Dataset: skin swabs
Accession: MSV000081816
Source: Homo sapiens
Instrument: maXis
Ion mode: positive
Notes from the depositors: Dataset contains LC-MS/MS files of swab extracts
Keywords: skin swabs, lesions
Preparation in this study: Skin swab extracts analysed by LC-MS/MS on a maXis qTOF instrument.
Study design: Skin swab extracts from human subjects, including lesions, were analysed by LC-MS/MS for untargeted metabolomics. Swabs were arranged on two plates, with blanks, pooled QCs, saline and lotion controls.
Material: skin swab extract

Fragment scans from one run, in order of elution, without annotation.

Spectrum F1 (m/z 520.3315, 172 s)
m/z 100.0467 = 829; 163.0991 = 650; 175.1119 = 666; 221.0741 = 893; 277.0736 = 698; 343.1719 = 747; 429.9165 = 796; 455.3113 = 682; 480.8824 = 796; 503.3038 = 926; 512.4661 = 999; 517.2870 = 869; 518.2456 = 674; 518.3524 = 820

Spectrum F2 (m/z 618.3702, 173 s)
m/z 248.1449 = 156; 292.1742 = 183; 322.1832 = 79; 336.2079 = 239; 337.2029 = 138; 380.2355 = 310; 413.9753 = 75; 424.2577 = 198; 455.9582 = 76; 514.3187 = 71; 540.0228 = 70; 590.4021 = 84; 606.4197 = 95; 618.3671 = 999

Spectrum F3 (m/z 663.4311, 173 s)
m/z 248.1501 = 188; 292.1774 = 282; 336.2033 = 391; 352.2328 = 104; 380.2288 = 506; 424.2559 = 533; 468.2853 = 112; 513.3036 = 93; 618.3718 = 999; 619.3693 = 553; 622.0330 = 222; 648.3872 = 131; 648.4623 = 92; 656.3456 = 113

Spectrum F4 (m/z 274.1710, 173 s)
m/z 133.0876 = 571; 214.0268 = 544; 256.1160 = 999; 256.1559 = 437; 258.1678 = 508; 267.1788 = 776

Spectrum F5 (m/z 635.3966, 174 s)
m/z 140.0674 = 99; 248.1523 = 151; 249.1533 = 224; 292.1781 = 250; 336.2012 = 265; 381.2357 = 239; 424.2587 = 143; 430.2137 = 102; 468.2806 = 132; 588.3726 = 192; 590.3813 = 114; 618.3693 = 999; 619.3597 = 193; 633.3842 = 116

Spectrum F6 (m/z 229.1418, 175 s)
m/z 167.1095 = 70; 168.1074 = 49; 177.9914 = 55; 197.0094 = 64; 206.9555 = 46; 229.1416 = 999

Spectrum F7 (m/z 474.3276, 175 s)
m/z 133.0869 = 674; 161.0818 = 983; 192.0707 = 633; 193.0494 = 625; 199.1655 = 625; 235.0789 = 715; 280.1803 = 828; 324.1745 = 788; 339.2215 = 755; 387.6760 = 690; 395.2264 = 999; 395.2592 = 812; 454.3408 = 658; 472.2919 = 674

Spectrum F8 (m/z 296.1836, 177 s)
m/z 89.0608 = 999; 113.0944 = 276; 131.0705 = 231; 133.0822 = 457; 177.1161 = 414; 177.1344 = 291; 193.1250 = 178; 205.1332 = 146; 235.1107 = 236; 249.1181 = 259; 251.1869 = 246; 278.1460 = 168; 283.1843 = 161; 294.1277 = 176

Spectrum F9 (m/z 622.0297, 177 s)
m/z 191.0937 = 42; 203.1273 = 55; 221.1207 = 53; 283.1715 = 53; 291.0077 = 47; 343.2009 = 44; 382.2504 = 43; 426.2173 = 54; 473.2491 = 44; 477.9831 = 99; 540.0062 = 94; 605.3353 = 42; 620.3455 = 77; 622.0281 = 999

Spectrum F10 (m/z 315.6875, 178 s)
m/z 119.0860 = 544; 131.0690 = 474; 156.1095 = 516; 169.0570 = 521; 188.1055 = 610; 189.0449 = 549; 221.1395 = 582; 251.0786 = 432; 254.1384 = 624; 299.2180 = 502; 307.1774 = 999; 307.6717 = 427; 314.0222 = 502; 314.1582 = 460

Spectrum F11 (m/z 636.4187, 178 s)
m/z 133.0901 = 67; 135.1021 = 49; 189.1374 = 52; 201.1233 = 48; 283.1776 = 48; 522.2357 = 53; 567.2704 = 53; 589.2444 = 47; 591.3538 = 127; 592.3622 = 97; 593.1918 = 52; 618.3648 = 87; 633.8909 = 54; 636.4205 = 999

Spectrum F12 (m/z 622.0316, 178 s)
m/z 103.0390 = 100; 133.0858 = 97; 206.1422 = 44; 284.1241 = 47; 292.1801 = 44; 329.9564 = 55; 331.9557 = 59; 393.9781 = 44; 540.0105 = 62; 541.0094 = 79; 575.3586 = 56; 605.3385 = 129; 606.3551 = 44; 622.0266 = 999

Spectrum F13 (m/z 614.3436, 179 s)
m/z 92.0589 = 86; 97.0590 = 74; 197.1188 = 72; 317.0801 = 110; 326.2834 = 105; 331.6752 = 74; 350.2158 = 71; 413.1104 = 73; 432.6973 = 93; 434.2272 = 95; 435.1181 = 83; 592.2609 = 74; 608.6672 = 121; 614.3441 = 999

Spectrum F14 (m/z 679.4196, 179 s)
m/z 159.1147 = 345; 187.1125 = 490; 201.1227 = 381; 289.1832 = 365; 437.2671 = 470; 439.2840 = 538; 493.0507 = 345; 520.7719 = 393; 580.1298 = 349; 605.7220 = 349; 627.9540 = 389; 662.3872 = 999; 665.3646 = 566; 677.8371 = 702

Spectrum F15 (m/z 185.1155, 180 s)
m/z 93.0694 = 124; 114.0902 = 152; 127.0910 = 119; 138.0567 = 126; 139.1133 = 126; 156.1401 = 190; 163.1193 = 234; 168.1008 = 172; 182.9843 = 51; 185.1149 = 999

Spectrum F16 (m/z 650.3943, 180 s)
m/z 89.0593 = 298; 133.0884 = 172; 134.0927 = 139; 177.1109 = 365; 374.2377 = 160; 381.1224 = 118; 384.2393 = 108; 461.1091 = 112; 478.2223 = 114; 632.3724 = 112; 635.3858 = 999; 636.3837 = 131; 641.3655 = 124; 650.3997 = 648

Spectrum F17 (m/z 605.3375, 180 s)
m/z 89.0616 = 319; 233.1590 = 293; 269.1960 = 254; 283.1767 = 307; 299.0533 = 269; 378.7202 = 340; 418.1162 = 287; 483.1350 = 313; 534.3120 = 266; 538.2627 = 340; 573.1831 = 293; 602.9582 = 275; 603.1702 = 999; 605.3371 = 570

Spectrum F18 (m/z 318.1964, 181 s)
m/z 87.0511 = 110; 89.0603 = 864; 89.0998 = 89; 124.0783 = 112; 130.0848 = 110; 133.0851 = 999; 146.0933 = 98; 151.0791 = 88; 177.1142 = 566; 188.1300 = 116; 195.1222 = 162; 199.1247 = 226; 221.1380 = 302; 265.1669 = 158

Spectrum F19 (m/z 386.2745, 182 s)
m/z 89.0534 = 229; 120.0798 = 303; 133.0846 = 285; 161.1195 = 232; 186.0955 = 383; 193.1064 = 300; 219.0491 = 232; 228.1233 = 312; 249.1700 = 278; 256.1722 = 424; 278.1641 = 226; 369.2458 = 999; 369.2846 = 362; 370.2585 = 340

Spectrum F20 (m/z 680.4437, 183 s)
m/z 101.0697 = 45; 133.0833 = 106; 177.1159 = 45; 181.0923 = 49; 185.0857 = 46; 354.1911 = 38; 364.8879 = 46; 370.2474 = 37; 437.0101 = 48; 457.9939 = 40; 460.9139 = 40; 606.2724 = 45; 678.3742 = 38; 680.4422 = 999

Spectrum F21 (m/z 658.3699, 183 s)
m/z 132.0885 = 277; 173.1275 = 293; 219.1496 = 228; 277.1425 = 226; 284.1794 = 228; 468.2465 = 251; 544.1285 = 214; 561.2011 = 226; 569.1624 = 251; 572.2539 = 296; 617.9938 = 298; 653.3474 = 228; 656.3616 = 259; 658.3629 = 999

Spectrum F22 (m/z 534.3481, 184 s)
m/z 89.0557 = 160; 103.0751 = 121; 107.9506 = 99; 133.0827 = 111; 177.1100 = 154; 242.1292 = 111; 284.1778 = 157; 301.1249 = 137; 416.7313 = 107; 473.2997 = 281; 474.3045 = 107; 517.3338 = 163; 532.2973 = 101; 534.3550 = 999

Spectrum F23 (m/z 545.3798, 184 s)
m/z 167.0963 = 245; 168.0763 = 195; 179.1022 = 269; 205.1046 = 224; 215.1402 = 258; 246.1631 = 280; 267.1676 = 192; 277.1646 = 390; 284.0300 = 285; 284.1839 = 999; 345.2045 = 253; 362.9474 = 208; 392.0011 = 282; 530.3082 = 224

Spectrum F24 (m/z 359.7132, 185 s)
m/z 89.0602 = 999; 133.0867 = 926; 133.1146 = 200; 166.0952 = 285; 177.1088 = 431; 178.1172 = 354; 199.1817 = 205; 210.1148 = 191; 227.1708 = 316; 231.1666 = 259; 265.1669 = 464; 307.1752 = 191; 340.7154 = 686; 351.2061 = 707

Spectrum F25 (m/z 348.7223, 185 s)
m/z 89.0589 = 241; 124.0792 = 57; 133.0865 = 289; 175.1009 = 64; 177.1125 = 86; 199.1281 = 54; 214.1797 = 999; 215.1829 = 175; 221.1418 = 42; 296.1852 = 44; 327.1972 = 39; 340.2102 = 116; 340.7101 = 79; 347.2161 = 103

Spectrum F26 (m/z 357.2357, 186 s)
m/z 133.0853 = 999; 133.1268 = 183; 134.0895 = 172; 161.0645 = 163; 175.0968 = 174; 199.1232 = 378; 221.1351 = 523; 227.1748 = 192; 232.1300 = 176; 283.1707 = 187; 337.1732 = 241; 340.2036 = 489; 351.1917 = 257; 351.6977 = 143

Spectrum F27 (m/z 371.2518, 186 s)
m/z 87.0456 = 388; 89.0620 = 572; 101.0587 = 344; 133.0818 = 999; 156.0721 = 562; 177.1039 = 422; 197.1356 = 519; 211.0768 = 388; 215.1928 = 500; 271.0130 = 383; 287.0502 = 495; 294.0860 = 592; 334.1222 = 514; 354.0202 = 398

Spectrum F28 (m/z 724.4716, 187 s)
m/z 113.0671 = 269; 130.0519 = 326; 133.0848 = 208; 178.1156 = 315; 200.1413 = 205; 265.1377 = 364; 382.2202 = 214; 394.2520 = 219; 432.2057 = 219; 538.1945 = 231; 622.9750 = 260; 711.6400 = 433; 722.7761 = 341; 724.4736 = 999

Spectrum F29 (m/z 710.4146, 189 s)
m/z 165.1291 = 380; 232.1279 = 299; 277.1849 = 351; 333.1716 = 258; 466.9330 = 338; 503.0216 = 282; 507.1676 = 285; 522.2081 = 320; 599.9917 = 418; 608.9484 = 279; 633.2545 = 306; 638.8074 = 275; 689.3617 = 279; 710.4164 = 999

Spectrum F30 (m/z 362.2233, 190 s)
m/z 89.0580 = 532; 101.0636 = 125; 102.0663 = 164; 107.0700 = 92; 133.0849 = 999; 155.1047 = 133; 177.1133 = 339; 193.0491 = 262; 221.1429 = 185; 237.0795 = 158; 265.1679 = 92; 287.1764 = 98; 354.2198 = 96; 362.2229 = 181

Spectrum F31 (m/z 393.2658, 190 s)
m/z 103.0361 = 770; 113.0581 = 880; 147.0649 = 623; 208.0884 = 632; 228.1236 = 980; 243.0875 = 623; 271.1607 = 632; 298.1077 = 632; 309.1903 = 999; 327.1503 = 660; 333.1595 = 816; 375.1947 = 678; 391.1675 = 907; 391.1862 = 917

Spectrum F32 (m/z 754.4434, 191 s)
m/z 88.0459 = 66; 113.0635 = 77; 133.0785 = 75; 136.0751 = 71; 191.0935 = 56; 205.0812 = 65; 228.1198 = 105; 261.1411 = 56; 361.1871 = 60; 599.2929 = 63; 625.3046 = 60; 637.6821 = 61; 747.2087 = 70; 754.4382 = 999

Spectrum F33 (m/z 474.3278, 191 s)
m/z 86.0943 = 225; 90.0821 = 240; 103.0784 = 212; 139.1212 = 245; 221.1456 = 225; 224.0512 = 207; 282.1429 = 255; 286.1646 = 215; 292.1799 = 195; 455.2914 = 202; 457.2996 = 537; 458.3109 = 282; 458.4442 = 287; 474.3292 = 999

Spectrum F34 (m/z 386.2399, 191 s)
m/z 89.0581 = 511; 97.0618 = 276; 103.0392 = 273; 131.0702 = 380; 133.0889 = 999; 151.0708 = 336; 164.1054 = 285; 175.0948 = 564; 205.0830 = 403; 221.1366 = 314; 309.1904 = 282; 357.2007 = 295; 384.2362 = 431; 384.2662 = 279

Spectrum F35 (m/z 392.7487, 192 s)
m/z 89.0595 = 716; 113.0603 = 86; 133.0863 = 999; 155.0986 = 72; 177.1129 = 333; 178.1208 = 64; 199.1258 = 156; 207.1150 = 76; 219.1250 = 65; 221.1401 = 290; 243.1488 = 220; 265.1658 = 176; 287.1858 = 64; 384.2378 = 302

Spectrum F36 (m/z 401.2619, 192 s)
m/z 89.0599 = 396; 133.0853 = 999; 177.1111 = 498; 210.1154 = 259; 221.1420 = 160; 243.1510 = 151; 265.1648 = 204; 351.2023 = 105; 383.2592 = 115; 384.2410 = 525; 384.7417 = 218; 392.7461 = 253; 393.2548 = 230; 395.2331 = 362

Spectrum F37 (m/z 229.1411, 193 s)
m/z 126.0538 = 20; 154.1533 = 17; 173.1531 = 18; 229.1423 = 999

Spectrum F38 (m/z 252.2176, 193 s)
m/z 141.1644 = 121; 173.9147 = 137; 206.0855 = 81; 207.1632 = 585; 230.9608 = 40; 235.0702 = 125; 252.2179 = 999

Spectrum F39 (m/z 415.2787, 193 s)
m/z 89.0605 = 999; 93.0834 = 293; 133.0869 = 446; 177.1136 = 315; 195.0735 = 289; 201.1693 = 315; 203.1296 = 454; 256.1430 = 282; 279.0938 = 322; 309.1912 = 359; 371.2299 = 417; 394.1429 = 289; 395.0937 = 318; 406.7755 = 274

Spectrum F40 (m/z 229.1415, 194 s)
m/z 95.0830 = 33; 184.1720 = 35; 186.1527 = 46; 210.1102 = 77; 212.1701 = 25; 229.1423 = 999

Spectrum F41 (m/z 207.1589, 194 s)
m/z 89.0626 = 658; 99.0447 = 483; 124.9480 = 327; 133.0962 = 265; 151.0987 = 488; 152.0983 = 549; 170.1205 = 346; 171.0982 = 407; 172.0350 = 289; 185.9476 = 308; 188.1310 = 999; 191.1329 = 289; 192.0713 = 90; 201.9352 = 426

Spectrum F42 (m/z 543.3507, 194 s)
m/z 89.0603 = 156; 111.0399 = 170; 129.1021 = 170; 148.0943 = 196; 185.1254 = 268; 228.1308 = 221; 246.1466 = 209; 359.2324 = 318; 359.2689 = 236; 412.2467 = 316; 414.4738 = 179; 498.9844 = 160; 526.3192 = 177; 543.3558 = 999

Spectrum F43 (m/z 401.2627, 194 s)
m/z 95.0480 = 177; 103.0375 = 501; 117.0910 = 192; 120.0806 = 179; 133.0860 = 253; 147.1053 = 176; 193.0473 = 483; 205.1433 = 284; 237.0709 = 284; 383.2628 = 999; 384.2017 = 197; 385.1775 = 183; 387.1639 = 614; 393.7657 = 179

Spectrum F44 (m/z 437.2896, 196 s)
m/z 113.1342 = 422; 115.0358 = 388; 129.1074 = 373; 133.0874 = 999; 149.0251 = 373; 161.1100 = 497; 167.1350 = 422; 177.1147 = 388; 178.1170 = 343; 390.2403 = 328; 391.1896 = 467; 412.1069 = 422; 420.2044 = 393; 428.7895 = 477

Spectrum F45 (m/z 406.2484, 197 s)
m/z 89.0588 = 579; 133.0861 = 999; 170.1539 = 262; 170.1739 = 174; 175.0952 = 163; 177.1133 = 262; 193.0561 = 148; 233.1915 = 151; 237.0804 = 171; 243.1516 = 277; 268.1645 = 156; 397.2421 = 158; 404.2148 = 189; 406.2470 = 635

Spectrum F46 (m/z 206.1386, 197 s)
m/z 170.1159 = 186; 188.1256 = 86; 206.1417 = 999

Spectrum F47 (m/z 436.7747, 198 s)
m/z 89.0607 = 688; 133.0853 = 999; 134.0893 = 196; 177.1137 = 822; 210.1144 = 90; 221.1410 = 431; 228.1231 = 158; 243.1525 = 143; 265.1630 = 93; 327.2031 = 120; 397.2375 = 92; 428.2614 = 226; 428.7638 = 117; 436.7711 = 151

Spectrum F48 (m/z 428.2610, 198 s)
m/z 89.0612 = 813; 103.0349 = 78; 133.0846 = 999; 134.0909 = 140; 155.0989 = 241; 177.1110 = 325; 195.1237 = 85; 197.1078 = 66; 199.1267 = 89; 221.1405 = 286; 239.1518 = 69; 266.1691 = 65; 311.2148 = 65; 352.2484 = 78

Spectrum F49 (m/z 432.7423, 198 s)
m/z 89.0603 = 466; 103.0422 = 698; 105.0354 = 207; 125.0366 = 266; 133.0901 = 232; 199.1290 = 207; 217.0995 = 212; 228.1213 = 999; 240.1159 = 252; 252.1364 = 299; 261.1331 = 271; 271.1941 = 229; 414.2896 = 234; 416.2788 = 252

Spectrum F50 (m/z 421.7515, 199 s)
m/z 97.0263 = 396; 195.1278 = 526; 217.1088 = 426; 223.1431 = 431; 296.0878 = 514; 307.1732 = 307; 365.1114 = 443; 379.1487 = 674; 389.0318 = 378; 404.2007 = 420; 404.2587 = 343; 414.7608 = 491; 419.2212 = 999; 420.2182 = 443

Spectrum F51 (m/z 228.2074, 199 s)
m/z 105.0352 = 896; 149.0582 = 999; 156.1363 = 370; 163.9378 = 226; 183.0825 = 311; 183.1566 = 392; 190.1464 = 118; 203.2057 = 333; 210.0192 = 155; 211.0967 = 662; 211.1336 = 211; 211.2528 = 44; 212.0925 = 374; 217.0751 = 329

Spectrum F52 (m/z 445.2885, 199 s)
m/z 89.0591 = 453; 103.0756 = 136; 120.0830 = 201; 133.0848 = 335; 193.0460 = 187; 205.1383 = 308; 210.1162 = 249; 265.1639 = 163; 427.2946 = 999; 428.2545 = 193; 428.2943 = 226; 428.7646 = 178; 436.7739 = 346; 437.2809 = 159

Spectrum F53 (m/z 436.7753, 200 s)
m/z 89.0599 = 416; 103.0790 = 194; 133.0857 = 999; 134.0899 = 161; 175.0962 = 385; 177.1115 = 534; 199.1223 = 200; 228.1210 = 254; 265.1638 = 203; 318.1951 = 188; 353.2227 = 175; 411.2261 = 183; 422.2211 = 154; 435.2257 = 282

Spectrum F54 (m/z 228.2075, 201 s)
m/z 156.1357 = 789; 163.0147 = 814; 165.0882 = 999; 183.1436 = 691; 184.1461 = 234; 211.0990 = 444

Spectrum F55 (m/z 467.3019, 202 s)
m/z 89.0574 = 355; 133.0849 = 705; 144.0835 = 229; 177.1133 = 794; 196.0812 = 254; 221.1376 = 313; 251.1810 = 223; 281.1434 = 213; 318.2034 = 248; 415.1974 = 280; 451.2693 = 317; 458.7860 = 999; 464.7249 = 266; 465.2486 = 388

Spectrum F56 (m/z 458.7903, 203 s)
m/z 89.0578 = 271; 103.0369 = 332; 133.0856 = 999; 146.0921 = 232; 175.0900 = 232; 177.1133 = 795; 221.1411 = 402; 236.1345 = 216; 243.1508 = 277; 287.1841 = 249; 383.2259 = 279; 401.8714 = 214; 441.2748 = 318; 457.1426 = 375

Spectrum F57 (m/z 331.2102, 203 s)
m/z 123.1207 = 96; 135.0629 = 91; 146.0815 = 81; 149.0601 = 81; 210.1852 = 108; 247.0113 = 68; 261.1523 = 25; 293.1696 = 62; 329.1962 = 64; 331.2094 = 999

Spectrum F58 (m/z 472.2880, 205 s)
m/z 89.0574 = 208; 103.0406 = 294; 103.0738 = 409; 133.0853 = 999; 147.0631 = 194; 177.1178 = 452; 193.0471 = 368; 199.1232 = 220; 219.0705 = 192; 236.1529 = 184; 237.0747 = 272; 243.1553 = 328; 367.7646 = 212; 413.3036 = 200

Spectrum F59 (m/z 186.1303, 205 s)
m/z 107.0854 = 530; 118.0587 = 419; 127.0864 = 368; 144.0939 = 139; 145.1036 = 809; 145.9267 = 84; 163.1207 = 999; 163.9390 = 670; 164.1170 = 368; 168.1195 = 463; 169.1157 = 279; 181.1242 = 128

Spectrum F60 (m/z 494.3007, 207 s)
m/z 89.0582 = 394; 90.0631 = 107; 102.0684 = 121; 117.0935 = 145; 124.0853 = 108; 133.0858 = 999; 155.0998 = 150; 175.0970 = 199; 177.1137 = 728; 193.0503 = 169; 199.1266 = 128; 221.1384 = 378; 237.0745 = 236; 457.1827 = 122
